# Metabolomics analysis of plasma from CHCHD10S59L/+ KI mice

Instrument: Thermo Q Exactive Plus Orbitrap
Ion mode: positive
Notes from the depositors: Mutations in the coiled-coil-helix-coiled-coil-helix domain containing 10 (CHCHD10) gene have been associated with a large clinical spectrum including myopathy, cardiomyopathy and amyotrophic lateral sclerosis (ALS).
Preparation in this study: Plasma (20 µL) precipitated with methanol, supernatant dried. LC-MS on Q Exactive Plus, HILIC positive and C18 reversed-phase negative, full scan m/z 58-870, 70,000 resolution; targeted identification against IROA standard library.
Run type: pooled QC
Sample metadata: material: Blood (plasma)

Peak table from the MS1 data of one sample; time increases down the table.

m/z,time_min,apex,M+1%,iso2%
139.988,10.12,8.9e5,-,-
150.128,10.12,5.3e5,-,-
320.227,10.12,1.3e6,-,-
166.086,10.12,6.6e5,-,-
317.255,10.12,5.3e5,-,-
538.352,10.13,1.9e6,-,-
118.054,10.13,1.4e6,-,-
152.039,10.13,8.0e5,-,-
440.298,10.13,5.4e5,-,-
204.124,10.14,2.7e6,-,-
301.174,10.14,2.2e6,-,-
299.161,10.14,1.9e6,-,-
83.061,10.14,1.2e6,-,-
141.072,10.14,1.1e6,-,-
60.081,10.14,1.0e6,-,-
396.272,10.14,9.7e5,-,-
120.102,10.14,5.5e5,-,-
129.959,10.14,5.3e5,-,-
113.964,10.14,1.8e6,-,-
483.365,10.14,1.2e6,-,-
218.012,10.14,6.1e5,-,-
207.106,10.14,5.3e5,-,-
118.120,10.15,3.5e6,-,-
175.108,10.15,2.1e6,-,-
180.100,10.15,1.3e6,-,-
277.117,10.15,1.2e6,-,-
313.153,10.15,1.0e6,-,-
491.307,10.15,6.9e5,-,-
317.256,10.15,5.4e5,-,-
132.102,10.16,2.9e6,-,-
59.074,10.16,2.8e6,-,-
134.045,10.16,7.6e5,-,-
352.245,10.16,7.3e5,-,-
364.066,10.16,5.3e5,-,-
139.052,10.17,5.0e5,-,-
59.074,10.17,2.4e6,-,-
106.087,10.17,1.7e6,-,-
196.074,10.18,6.5e5,-,-
223.989,10.18,8.3e5,-,-
116.071,10.18,3.4e6,-,-
173.092,10.18,7.6e5,-,-
236.163,10.18,6.5e5,-,-
220.093,10.18,4.9e5,-,-
172.957,10.19,5.2e5,-,-
740.830,10.19,5.8e5,-,-
139.964,10.20,6.2e5,-,-
196.097,10.20,9.1e5,-,-
164.120,10.20,5.5e5,-,-
88.040,10.20,5.2e5,-,-
118.121,10.21,3.5e6,-,-
184.072,10.21,1.2e6,-,-
262.129,10.21,1.9e6,-,-
86.061,10.22,7.1e5,-,-
104.071,10.22,5.0e5,-,-
164.117,10.22,1.2e6,-,-
558.320,10.22,5.9e5,-,-
122.097,10.24,2.2e6,-,-
523.856,10.24,1.8e6,-,-
500.840,10.24,1.3e6,-,-
191.103,10.24,9.6e5,-,-
279.171,10.24,8.9e5,-,-
174.113,10.24,8.6e5,-,-
541.867,10.24,7.1e5,-,-
255.065,10.24,5.7e5,-,-
152.071,10.24,2.4e6,11,-
664.384,10.24,8.1e5,45,-
252.108,10.24,5.2e5,-,-
537.340,10.26,2.3e6,-,-
524.857,10.26,7.1e5,-,-
501.841,10.26,5.9e5,46,-
512.336,10.26,2.1e6,30,7
111.010,10.26,5.1e5,-,-
482.829,10.26,1.2e6,-,-
106.087,10.29,1.4e6,-,-
144.982,10.30,2.0e6,-,-
213.124,10.30,1.8e6,-,-
146.980,10.30,9.0e5,-,-
184.986,10.30,8.8e5,-,-
139.988,10.30,8.3e5,-,-
61.041,10.30,6.4e5,-,-
173.129,10.30,5.9e5,-,-
267.664,10.30,1.9e6,35,-
187.108,10.30,1.0e6,-,-
184.134,10.30,5.4e5,-,-
144.146,10.31,1.0e6,-,-
144.056,10.31,1.4e6,-,-
128.020,10.34,2.9e6,-,-
112.007,10.34,5.2e5,-,-
145.099,10.35,3.3e6,-,-
83.061,10.35,1.7e6,-,-
84.081,10.35,1.6e6,-,-
131.090,10.35,5.8e5,-,-
261.181,10.35,4.9e5,-,-
182.058,10.36,3.3e6,-,-
518.325,10.36,1.5e6,26,-
167.088,10.36,6.3e5,-,-
129.066,10.36,3.2e6,9,-
547.386,10.36,6.5e5,-,-
84.081,10.37,1.4e6,-,-
259.666,10.37,1.1e6,30,-
551.171,10.37,5.3e5,-,-
267.135,10.37,1.7e6,18,-
102.092,10.37,6.4e5,-,-
144.056,10.38,1.4e6,-,-
119.090,10.39,3.7e6,-,-
319.151,10.39,2.5e6,-,-
156.043,10.39,1.7e6,-,-
572.297,10.39,1.4e6,30,-
160.134,10.39,1.3e6,-,-
114.067,10.39,1.3e6,-,-
144.057,10.39,9.0e5,-,-
72.082,10.39,8.1e5,-,-
588.271,10.39,7.6e5,-,-
511.324,10.40,7.5e5,-,-
286.646,10.41,5.2e5,-,-
106.087,10.41,1.6e6,-,-
130.017,10.41,5.7e5,-,-
110.072,10.41,5.2e5,-,-
538.353,10.43,1.6e6,-,-
170.118,10.43,7.5e5,-,-
510.320,10.44,2.5e6,-,-
204.124,10.44,3.3e6,9,-
319.151,10.44,1.5e6,-,-
140.069,10.44,1.2e6,-,-
156.043,10.44,6.3e5,-,-
123.041,10.48,6.3e5,-,-
152.071,10.48,1.1e6,11,-
102.056,10.48,5.9e5,-,-
576.331,10.49,8.7e5,30,-
191.103,10.49,2.4e6,10,-
86.061,10.49,6.2e5,-,-
197.090,10.51,1.0e6,-,-
153.033,10.51,2.1e6,-,-
112.076,10.51,1.9e6,6,-
152.036,10.51,1.8e6,-,-
70.066,10.51,1.4e6,9,-
83.061,10.51,1.2e6,-,-
650.368,10.51,1.2e6,34,8
72.045,10.51,8.7e5,-,-
133.098,10.51,4.9e5,-,-
192.062,10.52,1.8e6,7,18
169.046,10.52,1.6e6,6,-
138.055,10.52,1.5e6,-,-
319.151,10.52,8.2e5,-,-
83.061,10.53,8.6e5,-,-
590.310,10.53,1.6e6,32,-
219.098,10.53,1.4e6,10,-
500.840,10.54,8.8e5,49,-
128.020,10.56,3.5e6,-,-
306.156,10.56,6.2e5,16,-
265.016,10.56,7.0e5,-,-
146.981,10.57,9.1e5,-,-
130.050,10.57,7.1e5,-,-
261.145,10.57,1.6e6,12,-
508.305,10.58,1.1e6,-,-
265.155,10.59,5.8e5,11,-
242.000,10.59,6.5e5,-,-
592.326,10.60,9.8e5,-,-
74.097,10.60,8.6e5,-,-
512.336,10.62,1.6e6,-,-
548.300,10.62,1.3e6,31,-
83.061,10.62,9.2e5,5,-
129.066,10.62,5.6e5,9,-
190.119,10.63,1.6e6,8,-
319.151,10.66,6.2e5,-,-
102.056,10.67,2.0e6,-,-
99.092,10.68,5.1e5,-,-
255.939,10.68,4.9e5,-,-
195.074,10.68,1.1e6,9,-
123.041,10.68,6.2e5,-,-
590.310,10.69,1.5e6,33,-
74.097,10.70,7.8e5,-,-
566.310,10.70,1.2e6,-,-
201.124,10.70,1.3e6,11,-
86.061,10.71,8.9e5,-,-
74.097,10.71,7.6e5,-,-
104.108,10.71,1.9e6,-,-
130.050,10.73,1.6e6,-,-
61.041,10.73,6.4e5,-,-
74.097,10.74,7.7e5,-,-
215.140,10.74,7.8e5,-,-
83.061,10.74,1.1e6,-,-
147.113,10.74,6.3e5,-,-
290.135,10.75,1.1e6,15,-
574.313,10.76,2.7e6,-,-
114.056,10.76,1.1e6,7,-
591.290,10.76,6.0e5,29,-
239.099,10.77,1.2e6,-,-
140.069,10.77,6.1e5,-,-
156.043,10.77,5.2e5,-,-
70.066,10.77,2.5e6,6,-
115.087,10.77,1.2e6,6,-
271.050,10.77,6.3e5,-,-
590.287,10.78,2.1e6,-,-
373.169,10.78,1.3e6,22,15
244.078,10.78,8.9e5,16,-
575.317,10.78,7.9e5,-,-
534.320,10.78,5.6e5,27,-
405.119,10.78,5.0e5,18,-
133.098,10.78,4.9e5,-,-
